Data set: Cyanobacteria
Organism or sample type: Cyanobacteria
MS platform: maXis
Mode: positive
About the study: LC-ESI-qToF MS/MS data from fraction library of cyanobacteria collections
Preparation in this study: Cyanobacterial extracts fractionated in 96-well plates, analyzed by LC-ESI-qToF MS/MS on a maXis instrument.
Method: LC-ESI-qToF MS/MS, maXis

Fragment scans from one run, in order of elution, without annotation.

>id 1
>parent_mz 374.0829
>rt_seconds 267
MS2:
[144.910, 4]
[149.133, 4]
[169.063, 5]
[179.074, 4]
[224.151, 6]
[239.094, 4]
[246.062, 4]
[262.918, 4]
[265.870, 4]
[274.157, 4]
[276.154, 4]
[293.214, 4]
[295.923, 4]
[302.194, 4]
[310.144, 5]
[325.664, 4]
[334.111, 100]
[335.115, 33]
[336.110, 83]
[337.109, 12]
[338.113, 5]
[372.081, 7]
END

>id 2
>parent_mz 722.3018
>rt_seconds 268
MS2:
[164.105, 12]
[230.119, 7]
[290.139, 23]
[320.060, 7]
[332.115, 41]
[333.118, 23]
[334.111, 100]
[335.119, 15]
[336.111, 37]
[337.111, 21]
[341.070, 8]
[368.090, 13]
[370.089, 61]
[371.092, 40]
[372.086, 92]
[373.089, 18]
[374.081, 19]
[380.088, 7]
[381.210, 8]
[403.216, 8]
[410.117, 7]
[584.294, 7]
END

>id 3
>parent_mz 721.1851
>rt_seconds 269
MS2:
[157.057, 5]
[164.108, 9]
[256.188, 5]
[256.826, 5]
[290.138, 17]
[318.222, 5]
[318.272, 6]
[332.115, 34]
[333.120, 14]
[334.112, 100]
[335.117, 14]
[336.113, 43]
[368.092, 17]
[370.088, 81]
[371.091, 19]
[372.086, 73]
[373.091, 15]
[374.087, 28]
[376.897, 5]
[403.218, 7]
[413.683, 5]
[505.283, 5]
END

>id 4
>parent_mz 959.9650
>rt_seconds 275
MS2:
[197.987, 8]
[214.134, 9]
[429.283, 9]
[445.276, 9]
[471.262, 8]
[551.665, 8]
[580.323, 8]
[639.186, 11]
[649.411, 8]
[724.177, 8]
[745.829, 12]
[848.374, 8]
[854.716, 8]
[872.866, 10]
[873.460, 8]
[875.296, 10]
[883.819, 8]
[908.725, 8]
[931.277, 9]
[945.446, 8]
[957.417, 8]
[959.965, 100]
END

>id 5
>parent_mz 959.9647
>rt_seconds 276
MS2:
[109.024, 7]
[300.156, 7]
[333.141, 6]
[368.132, 6]
[368.453, 7]
[369.202, 6]
[385.173, 7]
[434.308, 8]
[442.190, 7]
[496.041, 7]
[655.512, 7]
[745.781, 6]
[766.522, 7]
[819.626, 8]
[823.768, 7]
[836.987, 7]
[846.590, 6]
[871.879, 6]
[883.743, 8]
[920.202, 6]
[958.000, 12]
[959.962, 100]
END

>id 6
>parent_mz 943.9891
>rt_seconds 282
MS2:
[226.953, 5]
[249.147, 5]
[267.124, 5]
[267.166, 5]
[342.893, 5]
[344.838, 5]
[405.223, 4]
[417.225, 4]
[434.067, 5]
[486.304, 4]
[534.040, 5]
[591.069, 4]
[670.723, 4]
[699.493, 5]
[744.477, 5]
[785.578, 5]
[796.999, 5]
[799.985, 4]
[852.403, 4]
[868.867, 4]
[888.364, 5]
[943.990, 100]
END

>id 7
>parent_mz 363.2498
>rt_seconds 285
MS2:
[197.972, 3]
[221.142, 3]
[224.911, 3]
[226.963, 3]
[229.085, 3]
[286.308, 5]
[288.116, 4]
[299.196, 5]
[301.105, 3]
[302.221, 3]
[317.208, 28]
[318.212, 5]
[319.220, 5]
[320.236, 3]
[321.115, 3]
[326.144, 4]
[328.039, 3]
[342.369, 3]
[345.236, 4]
[361.136, 3]
[361.238, 4]
[363.251, 100]
END

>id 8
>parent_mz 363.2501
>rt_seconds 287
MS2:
[189.023, 2]
[204.984, 2]
[226.950, 2]
[265.163, 2]
[284.911, 2]
[285.134, 2]
[286.310, 2]
[299.199, 6]
[317.210, 29]
[317.832, 2]
[318.214, 4]
[319.217, 3]
[321.137, 2]
[330.777, 2]
[332.023, 2]
[345.166, 2]
[345.238, 6]
[346.249, 2]
[347.032, 2]
[361.236, 3]
[361.302, 2]
[363.250, 100]
END

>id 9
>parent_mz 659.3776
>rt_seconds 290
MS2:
[201.082, 7]
[234.195, 8]
[242.928, 7]
[263.994, 8]
[267.130, 8]
[278.182, 7]
[328.100, 9]
[441.203, 7]
[445.242, 14]
[463.243, 11]
[467.274, 7]
[476.044, 7]
[478.061, 8]
[489.684, 8]
[514.326, 8]
[522.340, 7]
[560.315, 10]
[612.205, 9]
[613.112, 8]
[627.287, 7]
[638.432, 8]
[659.377, 100]
END

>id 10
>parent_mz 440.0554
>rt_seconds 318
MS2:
[49.946, 9]
[107.102, 8]
[141.123, 9]
[169.121, 9]
[192.028, 7]
[197.981, 8]
[204.922, 8]
[272.055, 13]
[334.938, 8]
[354.367, 8]
[360.916, 8]
[371.155, 12]
[380.884, 8]
[399.732, 8]
[402.103, 8]
[410.002, 11]
[414.505, 8]
[420.218, 8]
[425.337, 8]
[437.238, 16]
[438.378, 8]
[440.055, 100]
END

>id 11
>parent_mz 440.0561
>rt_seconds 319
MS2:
[133.135, 8]
[181.064, 7]
[220.929, 7]
[224.046, 8]
[242.280, 7]
[266.061, 7]
[269.118, 7]
[300.925, 7]
[308.999, 8]
[360.950, 7]
[364.992, 8]
[374.698, 9]
[376.901, 8]
[386.048, 7]
[399.676, 7]
[404.081, 10]
[410.008, 11]
[412.008, 9]
[437.052, 8]
[437.233, 7]
[438.094, 10]
[440.056, 100]
END

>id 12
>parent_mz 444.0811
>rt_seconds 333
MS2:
[250.912, 6]
[316.889, 5]
[334.153, 8]
[335.148, 7]
[353.858, 5]
[353.978, 6]
[367.189, 6]
[369.213, 6]
[370.128, 16]
[371.032, 5]
[372.120, 7]
[401.173, 6]
[406.108, 17]
[407.101, 8]
[408.105, 14]
[410.097, 10]
[413.230, 6]
[414.054, 10]
[416.059, 7]
[441.055, 10]
[442.076, 96]
[444.080, 100]
END

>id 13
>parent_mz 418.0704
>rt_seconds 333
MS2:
[88.982, 39]
[91.065, 41]
[100.004, 37]
[129.045, 39]
[130.066, 33]
[138.971, 45]
[140.969, 35]
[155.085, 32]
[157.044, 100]
[159.033, 31]
[162.991, 35]
[181.002, 31]
[194.109, 49]
[283.069, 31]
[295.170, 42]
[373.105, 34]
[376.045, 40]
[378.095, 47]
[386.049, 61]
[388.044, 39]
[416.075, 37]
[418.068, 54]
END

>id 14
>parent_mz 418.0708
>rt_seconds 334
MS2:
[121.065, 17]
[131.085, 17]
[138.969, 18]
[157.043, 62]
[159.038, 16]
[162.090, 22]
[190.056, 14]
[198.069, 46]
[200.067, 16]
[227.056, 15]
[237.088, 14]
[258.964, 15]
[302.108, 15]
[339.024, 20]
[341.022, 24]
[361.063, 38]
[378.054, 27]
[386.047, 76]
[388.044, 89]
[390.038, 14]
[416.072, 48]
[418.072, 100]
END

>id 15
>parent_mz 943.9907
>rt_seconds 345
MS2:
[242.925, 8]
[440.936, 8]
[460.062, 8]
[473.204, 8]
[478.061, 10]
[480.026, 8]
[482.077, 15]
[483.092, 11]
[484.079, 14]
[486.080, 19]
[487.076, 12]
[490.041, 10]
[493.033, 8]
[494.055, 17]
[507.159, 9]
[567.099, 8]
[778.081, 8]
[849.012, 7]
[854.722, 7]
[856.404, 8]
[864.782, 7]
[943.995, 100]
END

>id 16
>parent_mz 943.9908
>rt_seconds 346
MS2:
[460.002, 15]
[462.832, 8]
[482.062, 15]
[483.083, 12]
[484.066, 20]
[485.077, 20]
[486.074, 24]
[487.032, 10]
[490.032, 14]
[490.073, 14]
[493.051, 8]
[496.996, 8]
[501.055, 9]
[525.779, 9]
[582.312, 13]
[591.092, 8]
[621.305, 9]
[652.092, 8]
[688.706, 8]
[860.982, 9]
[878.202, 9]
[943.991, 100]
END

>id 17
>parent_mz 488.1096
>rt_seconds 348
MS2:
[92.053, 4]
[131.083, 4]
[151.027, 4]
[169.112, 4]
[193.039, 4]
[268.169, 4]
[288.920, 4]
[314.128, 4]
[319.199, 4]
[365.147, 10]
[401.161, 5]
[406.179, 4]
[408.196, 5]
[424.178, 6]
[424.353, 4]
[432.484, 5]
[448.095, 5]
[450.157, 8]
[451.103, 4]
[452.137, 4]
[486.113, 87]
[488.110, 100]
END

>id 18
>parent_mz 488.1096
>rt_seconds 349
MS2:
[91.055, 2]
[117.066, 3]
[129.069, 2]
[139.025, 3]
[160.997, 2]
[175.009, 5]
[214.997, 3]
[262.064, 2]
[304.808, 2]
[334.850, 2]
[365.143, 5]
[383.155, 3]
[406.174, 3]
[408.200, 2]
[409.894, 2]
[428.096, 2]
[434.090, 2]
[476.170, 2]
[483.297, 2]
[485.926, 2]
[486.112, 67]
[488.110, 100]
END

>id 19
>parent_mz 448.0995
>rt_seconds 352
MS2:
[139.969, 4]
[175.046, 4]
[177.003, 4]
[221.157, 3]
[224.028, 4]
[304.113, 4]
[326.131, 3]
[341.177, 4]
[362.987, 4]
[365.151, 5]
[367.140, 7]
[372.095, 4]
[383.308, 4]
[410.123, 37]
[411.130, 22]
[412.124, 32]
[412.455, 4]
[414.024, 5]
[414.116, 4]
[445.255, 8]
[446.102, 84]
[448.099, 100]
END

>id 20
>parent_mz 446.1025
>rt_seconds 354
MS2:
[134.025, 4]
[141.052, 4]
[219.075, 3]
[224.023, 4]
[248.296, 3]
[271.199, 4]
[293.749, 3]
[333.050, 3]
[347.029, 3]
[352.171, 4]
[371.016, 4]
[376.218, 4]
[410.126, 61]
[411.129, 11]
[412.120, 16]
[413.123, 4]
[414.123, 5]
[434.046, 3]
[442.203, 5]
[444.074, 5]
[444.256, 4]
[446.104, 100]
END

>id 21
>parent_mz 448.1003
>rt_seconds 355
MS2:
[149.123, 2]
[177.007, 4]
[200.834, 2]
[213.052, 2]
[217.068, 2]
[233.012, 2]
[301.129, 2]
[363.135, 4]
[365.142, 5]
[371.158, 4]
[398.007, 2]
[407.654, 2]
[410.130, 32]
[411.130, 6]
[412.122, 22]
[413.126, 5]
[414.115, 6]
[416.132, 2]
[422.289, 3]
[433.284, 2]
[446.103, 86]
[448.100, 100]
END

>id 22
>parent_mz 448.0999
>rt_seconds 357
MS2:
[139.031, 4]
[169.040, 4]
[197.136, 4]
[257.100, 4]
[276.885, 4]
[332.970, 4]
[336.385, 4]
[350.072, 4]
[364.221, 4]
[365.145, 5]
[369.032, 4]
[374.151, 5]
[383.150, 5]
[386.983, 4]
[398.063, 4]
[410.127, 38]
[411.127, 9]
[412.122, 19]
[414.037, 6]
[445.271, 4]
[446.102, 81]
[448.099, 100]
END

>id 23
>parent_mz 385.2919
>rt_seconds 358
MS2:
[103.952, 5]
[200.031, 7]
[222.105, 6]
[249.030, 5]
[294.955, 5]
[300.156, 5]
[302.034, 6]
[305.131, 7]
[308.768, 7]
[309.972, 5]
[318.119, 6]
[324.322, 5]
[341.089, 6]
[343.113, 6]
[344.063, 5]
[347.177, 5]
[354.322, 6]
[366.137, 5]
[372.129, 6]
[383.226, 6]
[383.280, 12]
[385.292, 100]
END

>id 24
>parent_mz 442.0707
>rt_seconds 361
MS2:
[175.007, 10]
[190.018, 10]
[193.033, 12]
[220.013, 10]
[226.954, 10]
[252.004, 10]
[264.029, 18]
[265.040, 10]
[280.024, 10]
[290.035, 11]
[300.010, 21]
[334.974, 15]
[336.968, 13]
[348.699, 11]
[364.953, 12]
[367.689, 10]
[370.821, 13]
[407.979, 18]
[409.988, 27]
[412.028, 14]
[416.032, 11]
[442.072, 100]
END

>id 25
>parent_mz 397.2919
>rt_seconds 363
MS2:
[113.021, 8]
[114.995, 8]
[120.074, 7]
[225.141, 8]
[267.022, 9]
[271.117, 10]
[276.908, 11]
[293.173, 7]
[297.304, 7]
[301.862, 7]
[315.193, 7]
[319.224, 9]
[321.240, 13]
[321.918, 7]
[327.163, 6]
[333.188, 7]
[373.681, 8]
[376.094, 8]
[379.053, 10]
[379.312, 8]
[381.035, 7]
[397.294, 100]
END

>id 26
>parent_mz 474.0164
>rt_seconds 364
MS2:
[105.069, 8]
[144.073, 8]
[175.112, 6]
[182.018, 8]
[210.114, 7]
[211.096, 8]
[243.151, 6]
[250.054, 7]
[258.881, 7]
[284.944, 8]
[365.152, 7]
[424.094, 7]
[427.281, 7]
[428.186, 8]
[440.334, 8]
[442.086, 32]
[444.083, 17]
[445.086, 8]
[446.077, 12]
[471.265, 9]
[472.066, 8]
[474.016, 100]
END

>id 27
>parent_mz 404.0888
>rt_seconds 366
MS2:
[105.067, 10]
[141.045, 8]
[160.090, 17]
[161.093, 10]
[179.018, 9]
[196.065, 21]
[198.062, 14]
[199.068, 10]
[205.058, 9]
[238.076, 10]
[239.084, 11]
[240.073, 10]
[271.103, 11]
[309.077, 17]
[326.099, 14]
[347.056, 10]
[362.077, 15]
[364.081, 11]
[366.112, 19]
[368.112, 18]
[402.094, 65]
[404.090, 100]
END

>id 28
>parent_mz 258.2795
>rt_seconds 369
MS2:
[99.977, 2]
[167.092, 2]
[178.942, 4]
[179.966, 8]
[182.104, 2]
[196.093, 3]
[197.032, 2]
[197.120, 2]
[198.046, 2]
[199.924, 3]
[204.788, 2]
[214.892, 2]
[214.918, 2]
[217.056, 2]
[217.115, 3]
[220.019, 2]
[228.134, 3]
[240.264, 4]
[242.292, 2]
[256.261, 4]
[256.299, 3]
[258.279, 100]
END

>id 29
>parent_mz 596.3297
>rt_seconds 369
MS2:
[177.130, 7]
[263.136, 16]
[264.136, 7]
[281.144, 8]
[282.149, 9]
[288.077, 10]
[363.189, 34]
[375.199, 9]
[383.200, 20]
[384.196, 8]
[401.205, 11]
[415.146, 8]
[456.245, 7]
[483.157, 8]
[483.258, 10]
[495.413, 9]
[503.808, 7]
[508.260, 7]
[519.025, 8]
[519.968, 9]
[568.340, 7]
[596.330, 100]
END

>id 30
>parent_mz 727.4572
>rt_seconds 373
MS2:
[155.102, 7]
[158.967, 9]
[222.079, 6]
[255.113, 8]
[301.143, 12]
[316.917, 8]
[349.219, 10]
[355.128, 8]
[376.074, 8]
[414.003, 6]
[418.026, 8]
[441.843, 6]
[452.833, 7]
[455.264, 7]
[475.454, 6]
[529.991, 11]
[585.714, 9]
[617.906, 6]
[634.756, 10]
[641.447, 8]
[723.551, 8]
[727.457, 100]
END

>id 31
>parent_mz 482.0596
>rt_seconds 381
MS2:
[139.035, 11]
[196.048, 16]
[199.117, 12]
[232.927, 13]
[239.063, 13]
[371.173, 13]
[376.087, 13]
[376.986, 12]
[385.985, 11]
[404.125, 11]
[404.990, 14]
[444.077, 29]
[446.088, 22]
[447.081, 18]
[448.000, 18]
[448.068, 25]
[448.125, 15]
[450.118, 12]
[453.011, 16]
[468.079, 12]
[480.065, 94]
[482.062, 100]
END

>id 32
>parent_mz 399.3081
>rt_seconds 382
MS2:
[101.022, 1]
[112.120, 1]
[118.965, 1]
[121.066, 1]
[133.067, 1]
[179.028, 1]
[194.047, 2]
[210.122, 1]
[219.120, 1]
[240.987, 1]
[262.917, 1]
[263.120, 1]
[271.074, 1]
[271.153, 1]
[283.840, 1]
[292.043, 1]
[299.171, 1]
[308.132, 1]
[343.040, 1]
[369.669, 1]
[397.292, 30]
[399.308, 100]
END

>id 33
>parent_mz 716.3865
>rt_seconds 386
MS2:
[109.103, 8]
[174.031, 7]
[191.073, 7]
[191.940, 7]
[194.938, 7]
[207.763, 7]
[261.188, 8]
[293.098, 7]
[320.313, 8]
[420.177, 9]
[482.253, 13]
[483.293, 7]
[484.107, 8]
[491.148, 7]
[501.216, 7]
[516.158, 8]
[602.313, 20]
[620.055, 9]
[642.352, 11]
[702.211, 8]
[713.160, 13]
[716.386, 100]
END

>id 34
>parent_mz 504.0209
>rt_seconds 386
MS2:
[125.103, 46]
[140.925, 42]
[229.052, 38]
[232.089, 44]
[239.124, 46]
[288.165, 40]
[295.009, 37]
[354.903, 40]
[359.209, 41]
[360.856, 39]
[364.749, 46]
[401.174, 41]
[411.000, 48]
[419.667, 39]
[421.213, 55]
[430.072, 38]
[466.052, 79]
[468.045, 58]
[470.054, 39]
[471.038, 38]
[485.382, 40]
[504.025, 100]
END

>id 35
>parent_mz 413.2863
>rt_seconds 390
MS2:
[160.124, 5]
[173.079, 4]
[209.114, 5]
[231.087, 4]
[271.153, 13]
[273.916, 5]
[277.933, 5]
[280.933, 5]
[325.111, 4]
[331.240, 5]
[334.901, 5]
[337.668, 5]
[364.703, 4]
[371.161, 7]
[373.028, 5]
[374.690, 5]
[377.330, 4]
[387.151, 4]
[394.924, 4]
[395.379, 5]
[397.292, 8]
[413.285, 100]
END

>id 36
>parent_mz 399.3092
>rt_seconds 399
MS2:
[397.293, 11]
[399.310, 100]
END

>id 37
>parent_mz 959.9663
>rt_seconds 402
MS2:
[164.154, 11]
[167.104, 10]
[297.054, 11]
[313.148, 10]
[359.159, 10]
[377.168, 16]
[464.885, 10]
[485.141, 9]
[494.077, 10]
[546.735, 9]
[593.000, 10]
[621.248, 16]
[690.310, 12]
[704.348, 13]
[722.339, 14]
[755.368, 9]
[890.827, 10]
[893.764, 11]
[900.757, 10]
[957.989, 17]
[958.466, 100]
[959.960, 73]
END

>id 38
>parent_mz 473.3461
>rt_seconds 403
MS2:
[154.093, 7]
[156.056, 8]
[167.032, 8]
[246.943, 7]
[269.981, 7]
[282.969, 7]
[283.099, 7]
[292.193, 9]
[315.105, 8]
[329.117, 8]
[369.144, 8]
[379.902, 8]
[384.114, 9]
[385.461, 7]
[434.124, 13]
[438.059, 9]
[440.052, 11]
[441.002, 10]
[442.069, 8]
[449.747, 7]
[470.291, 7]
[473.346, 100]
END

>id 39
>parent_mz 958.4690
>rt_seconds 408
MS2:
[172.034, 5]
[202.105, 6]
[311.151, 5]
[359.160, 10]
[409.193, 6]
[442.065, 4]
[480.074, 5]
[517.052, 6]
[520.032, 5]
[540.017, 5]
[607.238, 7]
[626.754, 5]
[689.317, 6]
[691.345, 5]
[721.341, 5]
[722.353, 6]
[739.352, 11]
[740.356, 11]
[773.060, 5]
[872.902, 5]
[920.746, 6]
[958.470, 100]
END

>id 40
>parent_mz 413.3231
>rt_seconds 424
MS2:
[201.088, 1]
[227.140, 2]
[232.098, 2]
[255.116, 1]
[265.967, 1]
[273.705, 2]
[278.906, 2]
[284.139, 1]
[310.372, 1]
[335.146, 1]
[350.839, 1]
[354.015, 1]
[355.912, 1]
[367.006, 1]
[371.147, 3]
[374.679, 1]
[376.164, 1]
[376.917, 1]
[377.787, 1]
[396.282, 1]
[401.146, 1]
[413.323, 100]
END

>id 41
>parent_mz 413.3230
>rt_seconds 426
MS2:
[161.978, 1]
[175.128, 1]
[181.123, 1]
[206.151, 1]
[228.074, 1]
[231.087, 1]
[260.067, 1]
[271.158, 3]
[288.831, 1]
[326.760, 1]
[327.268, 1]
[342.060, 1]
[356.382, 1]
[370.235, 1]
[377.725, 1]
[397.182, 2]
[400.047, 2]
[401.070, 1]
[411.197, 2]
[411.237, 1]
[411.431, 1]
[413.323, 100]
END

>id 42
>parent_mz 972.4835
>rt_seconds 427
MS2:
[289.169, 4]
[359.161, 9]
[361.007, 4]
[378.181, 5]
[551.177, 9]
[555.249, 5]
[583.217, 5]
[621.252, 8]
[622.271, 6]
[653.280, 11]
[703.339, 9]
[704.335, 8]
[706.812, 4]
[707.387, 4]
[721.351, 5]
[735.362, 9]
[736.359, 11]
[753.373, 24]
[754.370, 10]
[755.365, 5]
[920.860, 5]
[972.485, 100]
END

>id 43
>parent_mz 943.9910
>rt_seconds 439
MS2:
[171.111, 9]
[226.939, 10]
[268.123, 10]
[341.217, 10]
[342.214, 7]
[444.235, 8]
[506.258, 8]
[509.870, 8]
[518.014, 9]
[526.080, 8]
[696.831, 8]
[728.301, 8]
[796.307, 7]
[808.518, 7]
[854.250, 10]
[865.203, 10]
[887.722, 8]
[907.195, 7]
[919.574, 8]
[941.584, 8]
[942.170, 10]
[943.993, 100]
END

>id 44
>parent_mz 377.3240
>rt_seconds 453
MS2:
[95.089, 10]
[123.083, 9]
[129.101, 15]
[133.086, 16]
[151.100, 28]
[153.131, 10]
[156.994, 10]
[177.111, 36]
[195.124, 100]
[195.967, 9]
[196.128, 26]
[232.062, 9]
[271.268, 10]
[280.874, 9]
[301.139, 11]
[335.310, 12]
[359.308, 30]
[363.222, 10]
[370.733, 12]
[375.149, 10]
[375.249, 11]
[375.305, 29]
END

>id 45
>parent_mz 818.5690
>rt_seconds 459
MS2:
[119.082, 4]
[158.966, 6]
[268.098, 4]
[268.133, 3]
[278.188, 4]
[390.070, 3]
[391.124, 4]
[399.307, 4]
[532.886, 4]
[542.318, 10]
[543.333, 5]
[566.886, 4]
[610.562, 4]
[612.274, 4]
[638.839, 4]
[679.711, 4]
[750.948, 4]
[796.774, 4]
[813.041, 4]
[815.520, 4]
[816.511, 5]
[818.570, 100]
END

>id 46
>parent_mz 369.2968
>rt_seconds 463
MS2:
[128.956, 3]
[169.081, 3]
[188.165, 3]
[191.183, 3]
[213.139, 3]
[230.890, 3]
[250.874, 3]
[265.011, 3]
[279.009, 3]
[291.272, 2]
[298.926, 2]
[307.800, 3]
[311.123, 2]
[312.951, 3]
[326.024, 3]
[328.234, 3]
[332.139, 2]
[334.108, 2]
[346.925, 2]
[367.167, 3]
[367.243, 2]
[369.297, 100]
END

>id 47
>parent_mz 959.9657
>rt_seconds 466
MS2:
[176.130, 10]
[226.950, 12]
[246.118, 9]
[269.024, 9]
[322.862, 9]
[367.235, 9]
[416.103, 11]
[538.114, 9]
[567.915, 10]
[633.303, 10]
[640.102, 10]
[682.250, 9]
[815.704, 10]
[847.296, 9]
[848.264, 10]
[875.709, 9]
[902.753, 10]
[904.710, 9]
[918.724, 9]
[926.904, 12]
[957.994, 13]
[959.965, 100]
END

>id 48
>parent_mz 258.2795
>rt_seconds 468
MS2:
[89.062, 6]
[133.942, 6]
[170.014, 6]
[173.966, 6]
[178.943, 4]
[193.881, 5]
[196.899, 7]
[208.154, 5]
[215.032, 6]
[216.151, 5]
[222.067, 6]
[225.207, 5]
[242.076, 5]
[243.091, 6]
[256.161, 6]
[256.262, 20]
[256.743, 5]
[258.279, 100]
END

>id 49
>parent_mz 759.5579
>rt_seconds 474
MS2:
[139.118, 2]
[158.963, 2]
[192.153, 2]
[196.146, 2]
[226.955, 3]
[247.093, 2]
[268.143, 2]
[315.297, 2]
[354.866, 2]
[371.157, 2]
[479.024, 2]
[516.086, 2]
[533.281, 2]
[540.767, 2]
[595.237, 2]
[724.231, 2]
[728.393, 2]
[744.477, 2]
[756.406, 2]
[757.129, 2]
[757.471, 2]
[759.557, 100]
END

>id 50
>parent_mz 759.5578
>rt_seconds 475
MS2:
[52.893, 1]
[162.179, 1]
[174.034, 1]
[220.933, 1]
[226.950, 2]
[252.187, 1]
[356.269, 1]
[399.346, 1]
[423.226, 1]
[435.054, 1]
[487.252, 1]
[507.657, 1]
[547.345, 1]
[595.761, 1]
[603.862, 1]
[619.401, 1]
[712.947, 1]
[713.973, 1]
[714.024, 1]
[718.789, 1]
[726.777, 1]
[759.558, 100]
END

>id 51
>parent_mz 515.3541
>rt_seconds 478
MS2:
[167.133, 5]
[268.032, 6]
[297.136, 7]
[365.259, 6]
[379.921, 4]
[456.258, 7]
[469.357, 4]
[512.084, 7]
[513.370, 6]
[515.353, 100]
END

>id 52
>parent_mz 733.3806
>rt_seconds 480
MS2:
[83.875, 5]
[158.965, 8]
[174.023, 6]
[177.006, 5]
[187.118, 5]
[226.948, 7]
[227.951, 5]
[237.146, 5]
[253.142, 5]
[313.176, 6]
[517.004, 5]
[527.913, 6]
[546.842, 6]
[574.455, 5]
[667.680, 6]
[686.864, 6]
[702.879, 6]
[716.651, 6]
[722.785, 7]
[730.517, 5]
[731.230, 10]
[733.382, 100]
END

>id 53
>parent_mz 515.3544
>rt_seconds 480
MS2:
[133.981, 6]
[209.042, 4]
[209.085, 6]
[227.236, 4]
[294.934, 5]
[316.089, 5]
[353.764, 6]
[397.265, 5]
[403.242, 5]
[403.709, 7]
[419.268, 5]
[438.278, 4]
[446.974, 5]
[455.349, 5]
[469.381, 8]
[482.799, 6]
[484.247, 5]
[485.283, 5]
[513.287, 5]
[513.341, 4]
[513.386, 9]
[515.353, 100]
END

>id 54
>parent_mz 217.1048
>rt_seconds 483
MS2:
[145.035, 8]
[154.969, 8]
[170.017, 8]
[185.984, 8]
[215.085, 6]
[217.105, 100]
END

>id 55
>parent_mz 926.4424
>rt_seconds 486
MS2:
[388.888, 4]
[409.193, 4]
[424.193, 4]
[504.223, 4]
[545.953, 5]
[566.014, 4]
[677.972, 10]
[678.984, 6]
[756.267, 4]
[789.986, 5]
[790.993, 7]
[795.325, 4]
[826.354, 6]
[894.413, 5]
[895.440, 4]
[896.408, 5]
[922.007, 100]
[923.012, 67]
[923.176, 8]
[924.016, 16]
[924.117, 4]
[926.447, 26]
END

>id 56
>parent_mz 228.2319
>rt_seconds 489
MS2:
[109.114, 5]
[113.961, 6]
[128.953, 5]
[139.111, 5]
[141.961, 6]
[143.963, 5]
[145.930, 11]
[146.081, 5]
[147.952, 5]
[148.075, 5]
[163.932, 5]
[173.100, 5]
[186.964, 7]
[187.956, 5]
[189.217, 5]
[193.822, 6]
[198.155, 6]
[199.123, 5]
[203.136, 5]
[206.832, 5]
[226.190, 5]
[228.233, 100]
END

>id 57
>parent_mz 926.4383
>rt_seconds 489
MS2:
[154.996, 3]
[226.957, 3]
[250.911, 4]
[297.936, 5]
[362.927, 3]
[453.967, 4]
[457.215, 3]
[594.334, 3]
[616.354, 3]
[677.970, 4]
[678.983, 4]
[756.293, 6]
[789.995, 6]
[791.160, 3]
[826.363, 3]
[876.438, 4]
[877.695, 4]
[908.431, 4]
[922.008, 100]
[923.010, 63]
[924.016, 13]
[926.445, 6]
END

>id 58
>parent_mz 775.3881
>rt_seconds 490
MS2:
[117.075, 7]
[158.976, 7]
[204.999, 7]
[218.154, 7]
[260.054, 7]
[288.926, 7]
[325.269, 9]
[393.869, 7]
[400.855, 7]
[424.103, 8]
[430.916, 8]
[504.331, 7]
[658.670, 7]
[695.792, 7]
[701.434, 15]
[709.397, 7]
[738.305, 7]
[738.411, 7]
[739.412, 7]
[772.503, 8]
[773.388, 73]
[775.385, 100]
END

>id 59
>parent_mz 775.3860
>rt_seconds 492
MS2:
[103.059, 3]
[158.966, 3]
[159.976, 4]
[193.045, 3]
[226.952, 8]
[265.964, 5]
[430.915, 4]
[578.493, 3]
[701.434, 18]
[702.451, 4]
[703.434, 5]
[705.472, 3]
[710.675, 3]
[737.405, 3]
[743.131, 3]
[768.833, 3]
[770.954, 3]
[771.477, 3]
[772.493, 5]
[773.389, 99]
[773.493, 5]
[775.388, 100]
END

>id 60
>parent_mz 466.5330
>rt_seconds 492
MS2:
[183.210, 5]
[190.084, 7]
[226.951, 5]
[242.283, 6]
[262.919, 7]
[270.983, 8]
[346.984, 10]
[347.281, 6]
[391.322, 5]
[409.871, 7]
[410.190, 7]
[412.280, 5]
[419.146, 6]
[424.189, 7]
[438.249, 8]
[446.062, 8]
[463.197, 6]
[463.282, 7]
[463.325, 6]
[463.784, 6]
[464.804, 8]
[466.535, 100]
END

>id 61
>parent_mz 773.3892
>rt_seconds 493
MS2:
[198.074, 6]
[214.158, 7]
[226.956, 10]
[246.034, 6]
[260.886, 6]
[261.259, 6]
[277.167, 5]
[290.121, 6]
[322.247, 6]
[362.844, 7]
[362.924, 9]
[441.341, 5]
[522.663, 6]
[525.233, 6]
[539.569, 6]
[559.725, 6]
[566.889, 8]
[635.128, 6]
[701.431, 8]
[771.191, 8]
[771.471, 20]
[773.389, 100]
END

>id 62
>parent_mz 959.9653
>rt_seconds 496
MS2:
[107.080, 6]
[129.984, 6]
[149.958, 6]
[150.095, 7]
[158.968, 6]
[226.954, 14]
[305.166, 6]
[330.907, 6]
[358.945, 6]
[362.928, 6]
[418.883, 7]
[477.135, 6]
[525.182, 6]
[685.795, 6]
[823.756, 6]
[838.208, 7]
[862.694, 6]
[874.296, 6]
[890.162, 6]
[890.774, 6]
[957.998, 8]
[959.964, 100]
END

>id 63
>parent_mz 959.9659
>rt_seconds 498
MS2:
[161.020, 7]
[165.134, 10]
[238.159, 7]
[363.135, 7]
[373.909, 7]
[418.873, 8]
[440.881, 7]
[642.400, 7]
[762.307, 8]
[787.425, 7]
[859.202, 7]
[874.766, 8]
[877.871, 7]
[890.857, 8]
[895.145, 7]
[902.759, 7]
[909.853, 8]
[915.246, 9]
[916.776, 7]
[944.442, 7]
[958.009, 8]
[959.966, 100]
END
